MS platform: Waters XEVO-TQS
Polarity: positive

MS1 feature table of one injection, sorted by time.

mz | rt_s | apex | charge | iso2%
496.412 | 458 | 7.9e7 | - | -
496.220 | 458 | 7.9e7 | - | -
496.477 | 458 | 7.8e7 | - | -
496.156 | 458 | 7.7e7 | - | -
496.092 | 458 | 7.7e7 | - | -
496.348 | 458 | 7.6e7 | - | -
496.541 | 458 | 7.1e7 | - | -
496.028 | 458 | 7.1e7 | - | -
496.605 | 458 | 7.1e7 | - | -
730.472 | 458 | 6.7e7 | - | -
730.344 | 458 | 6.3e7 | - | -
730.280 | 458 | 6.2e7 | - | -
730.536 | 458 | 6.1e7 | - | -
730.729 | 458 | 5.8e7 | - | -
730.600 | 458 | 5.6e7 | - | -
730.088 | 458 | 5.4e7 | - | -
730.216 | 458 | 5.4e7 | - | -
730.152 | 458 | 5.2e7 | - | -
730.665 | 458 | 5.1e7 | - | -
686.299 | 460 | 8.0e7 | - | -
686.363 | 460 | 7.7e7 | - | -
686.427 | 460 | 7.7e7 | - | -
686.555 | 460 | 7.7e7 | - | -
686.491 | 460 | 7.3e7 | - | -
686.235 | 460 | 7.3e7 | - | -
686.171 | 460 | 7.2e7 | - | -
686.619 | 460 | 6.5e7 | - | -
686.107 | 460 | 6.4e7 | - | -
686.043 | 460 | 6.2e7 | - | -
686.683 | 460 | 6.0e7 | - | -
730.408 | 460 | 6.0e7 | - | -
686.747 | 460 | 5.6e7 | - | -
452.172 | 460 | 3.4e7 | - | -
642.382 | 462 | 9.5e7 | - | -
642.446 | 462 | 8.6e7 | - | -
642.510 | 462 | 8.6e7 | - | -
642.190 | 462 | 8.4e7 | - | -
642.126 | 462 | 8.0e7 | - | -
642.318 | 462 | 8.0e7 | - | -
642.254 | 462 | 7.7e7 | - | -
642.574 | 462 | 7.6e7 | - | -
642.702 | 462 | 7.2e7 | - | -
642.062 | 462 | 6.7e7 | - | -
642.638 | 462 | 6.6e7 | - | -
641.998 | 462 | 6.6e7 | - | -
642.830 | 462 | 5.9e7 | - | -
642.894 | 462 | 5.3e7 | - | -
641.934 | 462 | 5.1e7 | - | -
598.400 | 464 | 9.4e7 | - | -
598.272 | 464 | 9.2e7 | - | -
598.528 | 464 | 9.0e7 | - | -
598.208 | 464 | 8.7e7 | - | -
598.464 | 464 | 8.6e7 | - | -
598.336 | 464 | 8.5e7 | - | -
598.144 | 464 | 8.0e7 | - | -
598.592 | 464 | 7.9e7 | - | -
598.080 | 464 | 7.6e7 | - | -
598.016 | 464 | 7.6e7 | - | -
598.656 | 464 | 7.5e7 | - | -
598.720 | 464 | 6.9e7 | - | -
597.952 | 464 | 6.2e7 | - | -
598.848 | 464 | 5.6e7 | - | -
598.784 | 464 | 5.6e7 | - | -
597.887 | 464 | 5.0e7 | - | -
598.912 | 464 | 4.7e7 | - | -
832.134 | 464 | 4.2e7 | - | -
832.582 | 464 | 4.2e7 | - | -
832.646 | 464 | 4.1e7 | - | -
146.041 | 464 | 3.5e7 | - | -
788.793 | 466 | 3.4e7 | - | -
788.857 | 466 | 3.3e7 | - | -
554.225 | 468 | 8.1e7 | - | -
554.289 | 468 | 7.6e7 | - | -
554.353 | 468 | 7.4e7 | - | -
554.481 | 468 | 7.3e7 | - | -
554.161 | 468 | 7.3e7 | - | -
554.545 | 468 | 7.2e7 | - | -
554.417 | 468 | 7.1e7 | - | -
554.609 | 468 | 7.1e7 | - | -
554.097 | 468 | 6.9e7 | - | -
554.033 | 468 | 6.7e7 | - | -
553.969 | 468 | 6.4e7 | - | -
554.673 | 468 | 6.0e7 | - | -
744.621 | 468 | 5.7e7 | - | -
553.905 | 468 | 4.9e7 | - | -
554.737 | 468 | 4.9e7 | - | -
788.665 | 468 | 4.1e7 | - | -
788.025 | 468 | 3.7e7 | - | -
510.370 | 470 | 6.5e7 | - | -
700.640 | 470 | 6.3e7 | - | -
510.242 | 470 | 5.7e7 | - | -
510.306 | 470 | 5.7e7 | - | -
510.434 | 470 | 5.5e7 | - | -
510.177 | 470 | 5.4e7 | - | -
510.562 | 470 | 5.4e7 | - | -
510.498 | 470 | 5.2e7 | - | -
509.985 | 470 | 5.1e7 | - | -
510.049 | 470 | 5.0e7 | - | -
700.768 | 470 | 4.9e7 | - | -
700.704 | 470 | 4.8e7 | - | -
